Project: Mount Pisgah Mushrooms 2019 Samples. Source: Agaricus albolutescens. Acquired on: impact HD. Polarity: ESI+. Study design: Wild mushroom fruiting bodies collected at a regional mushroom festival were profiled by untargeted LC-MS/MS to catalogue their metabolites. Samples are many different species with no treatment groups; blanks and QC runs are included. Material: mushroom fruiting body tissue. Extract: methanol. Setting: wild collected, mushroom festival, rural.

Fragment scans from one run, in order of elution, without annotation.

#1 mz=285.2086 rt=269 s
91.024 3
95.056 3
105.042 6
109.074 3
117.044 3
119.059 5
129.045 4
130.052 4
131.060 9
133.077 4
143.062 8
145.078 100
146.082 11
147.094 12
157.079 7
159.095 8
169.080 4
171.096 7
185.113 5
197.114 4
199.131 3
285.209 17

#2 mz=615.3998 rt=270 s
107.058 2
130.024 5
133.077 2
154.027 3
171.056 6
171.096 2
172.040 6
182.024 15
200.037 27
201.040 3
202.088 4
217.065 100
218.070 9
299.188 3
315.182 2
317.201 2
335.210 5
381.307 8
399.317 3
569.394 4
613.349 4
615.399 25

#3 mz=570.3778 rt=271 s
128.045 3
138.031 12
156.043 18
174.056 100
175.059 8
176.035 4
379.293 3
570.378 30

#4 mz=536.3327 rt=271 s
86.066 4
104.079 19
124.974 6
184.054 100
185.057 7
258.096 3
533.249 2
536.334 15

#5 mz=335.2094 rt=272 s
107.059 30
119.060 33
121.075 27
123.091 32
131.061 32
133.077 31
135.092 26
137.072 23
145.078 34
147.060 24
147.095 32
149.074 32
159.096 37
161.110 27
163.090 24
171.096 43
173.112 36
187.128 28
199.130 25
253.180 23
333.196 29
335.209 100

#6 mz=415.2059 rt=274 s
107.058 15
119.059 100
120.064 9
121.075 8
123.090 7
133.076 7
135.056 16
135.092 8
145.078 6
147.095 9
149.074 5
149.109 5
159.095 8
161.073 5
185.077 7
185.112 6
187.090 5
195.098 14
265.182 6
299.190 8
308.155 5
382.171 6

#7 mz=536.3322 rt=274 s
86.066 5
104.079 40
124.974 8
184.054 100
185.057 6
258.096 4
518.323 5
536.333 31

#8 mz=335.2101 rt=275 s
91.024 6
93.041 7
95.057 7
105.041 6
107.058 8
109.073 7
119.060 7
121.076 11
131.061 7
133.076 11
145.078 6
147.093 6
149.074 11
159.094 8
171.097 6
173.112 8
185.114 8
199.129 6
219.121 7
271.191 8
333.196 6
335.209 100

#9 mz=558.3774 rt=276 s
114.028 10
142.026 4
160.039 100
161.042 7
282.229 2
363.296 3
381.308 10
382.312 3
399.320 3
558.378 9

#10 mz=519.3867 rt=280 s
81.039 3
95.056 6
104.079 5
107.057 3
109.074 4
119.059 3
121.075 5
123.090 4
133.076 6
135.092 4
137.035 5
147.093 5
149.110 3
161.110 4
173.001 3
173.112 3
184.054 31
263.222 4
337.264 100
338.268 16
350.260 4
387.317 4

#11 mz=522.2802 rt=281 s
81.039 5
95.056 7
104.079 12
105.082 4
107.058 3
109.074 5
121.075 4
123.091 4
124.974 4
133.076 4
135.092 3
147.094 4
161.111 3
173.000 4
184.054 46
185.057 13
263.222 3
337.264 100
338.268 25
339.271 3
350.261 4
519.325 8

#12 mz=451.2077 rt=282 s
137.047 3
193.057 3
194.071 3
195.073 20
196.076 3
207.073 3
210.074 100
211.077 15
212.087 3
225.086 20
226.093 16
227.097 3
252.099 6
286.121 5
298.122 8
315.126 11
316.132 11
317.136 2
328.134 15
329.138 4
346.145 10
347.150 3

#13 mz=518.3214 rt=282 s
86.066 5
104.079 27
121.075 2
124.974 5
133.077 2
137.035 3
184.054 100
185.057 5
258.096 2
337.263 3
500.310 4
518.321 13

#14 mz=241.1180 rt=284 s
77.006 6
79.022 4
91.024 6
93.027 5
94.012 8
95.020 3
104.021 4
105.017 4
106.037 17
109.037 100
110.041 8
120.018 42
121.026 31
131.035 5
132.043 8
136.051 33
137.056 4
194.065 15
195.070 3
208.082 6
209.089 23
210.092 3

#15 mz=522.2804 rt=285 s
81.038 5
88.009 12
95.056 7
98.955 11
106.022 6
107.058 3
109.073 6
121.075 4
123.091 5
133.077 3
135.093 3
147.094 3
154.988 16
161.111 3
173.000 16
245.211 4
263.223 11
337.264 100
338.267 23
339.271 3
350.260 13
351.264 3

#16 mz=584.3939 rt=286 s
140.047 4
142.062 5
186.057 100
187.060 9
188.072 26
189.076 2
538.387 3
584.394 16

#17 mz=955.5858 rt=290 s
216.047 5
263.223 4
306.268 5
337.265 81
338.268 19
339.271 2
417.235 4
460.278 24
461.281 6
478.289 100
479.293 26
480.295 4
520.337 2

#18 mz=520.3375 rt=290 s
86.066 3
104.079 18
124.974 4
184.054 100
185.057 6
258.096 2
337.265 3
502.326 6
520.337 22

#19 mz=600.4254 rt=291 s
146.021 4
154.064 3
156.080 19
172.112 3
174.092 3
200.074 52
201.077 5
202.089 100
203.092 12
303.223 3
344.130 3
554.420 12
555.422 5
598.410 7
600.425 15

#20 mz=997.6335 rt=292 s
104.079 11
184.054 18
483.245 4
502.327 5
520.338 100
521.341 24
522.345 5
542.320 8
543.324 3

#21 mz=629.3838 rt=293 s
187.092 22
188.096 3
269.177 4
315.185 100
316.188 21
317.197 8
325.204 3

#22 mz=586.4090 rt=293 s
142.062 17
160.075 3
187.093 2
188.072 100
189.076 10
315.185 8
363.296 2
381.308 6
399.319 2
586.409 11

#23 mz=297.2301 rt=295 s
67.021 19
79.022 16
81.039 74
91.024 32
93.040 17
95.056 100
105.042 17
107.057 18
109.074 47
119.059 12
121.075 21
123.090 18
131.061 15
133.077 16
135.092 16
145.077 37
147.094 16
151.089 16
159.094 15
173.112 12
197.114 11
253.180 14

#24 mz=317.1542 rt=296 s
91.024 14
104.021 11
106.037 5
109.074 14
134.035 17
135.032 8
149.073 6
182.077 11
183.083 4
187.093 4
189.108 5
195.075 5
196.092 7
208.082 3
209.089 5
212.090 100
213.096 33
214.099 4
215.126 3
253.180 3
271.193 21
272.195 5

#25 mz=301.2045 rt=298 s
117.043 5
129.045 4
143.062 5
145.041 5
145.078 5
147.058 5
155.063 11
157.043 7
159.058 9
159.095 6
169.080 5
171.060 8
173.075 7
183.097 4
187.092 100
188.096 13
199.094 12
205.104 6
213.110 15
243.159 6
283.193 5
301.205 31

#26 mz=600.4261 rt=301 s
146.022 6
156.080 17
174.093 3
202.089 100
203.092 10
227.160 2
381.307 6
598.406 2
600.426 6

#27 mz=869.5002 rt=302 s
95.057 3
98.955 5
109.074 2
137.108 2
149.109 3
151.125 3
154.988 44
163.126 2
165.142 3
173.000 12
245.211 20
246.215 4
263.223 59
264.226 12
301.205 3
337.264 100
338.268 22
339.271 3
417.234 16
418.237 4
574.393 28
575.397 9

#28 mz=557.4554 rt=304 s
105.042 20
107.058 22
119.059 32
131.062 23
133.076 30
135.094 24
145.078 34
147.092 35
149.074 20
158.097 30
159.096 30
160.038 45
161.111 36
175.127 25
189.145 23
201.108 19
485.362 21
539.444 18
554.383 24
555.329 40
555.377 36
557.455 100

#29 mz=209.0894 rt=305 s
77.007 15
79.023 7
91.024 4
93.042 5
95.019 9
104.022 16
105.017 10
106.037 100
107.041 7
109.038 5
123.054 10
131.061 4
132.042 5
141.046 3
145.079 3
155.064 4
165.050 7
166.058 3
167.051 5
179.064 3
180.061 5
209.089 32

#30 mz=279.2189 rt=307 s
67.021 24
79.022 32
81.039 93
91.024 15
93.040 47
95.056 100
105.042 28
107.058 38
109.073 27
117.043 9
119.059 20
121.075 40
131.060 24
133.077 21
135.093 33
145.078 17
147.093 16
149.111 22
159.095 15
161.111 10
173.113 15
277.204 15
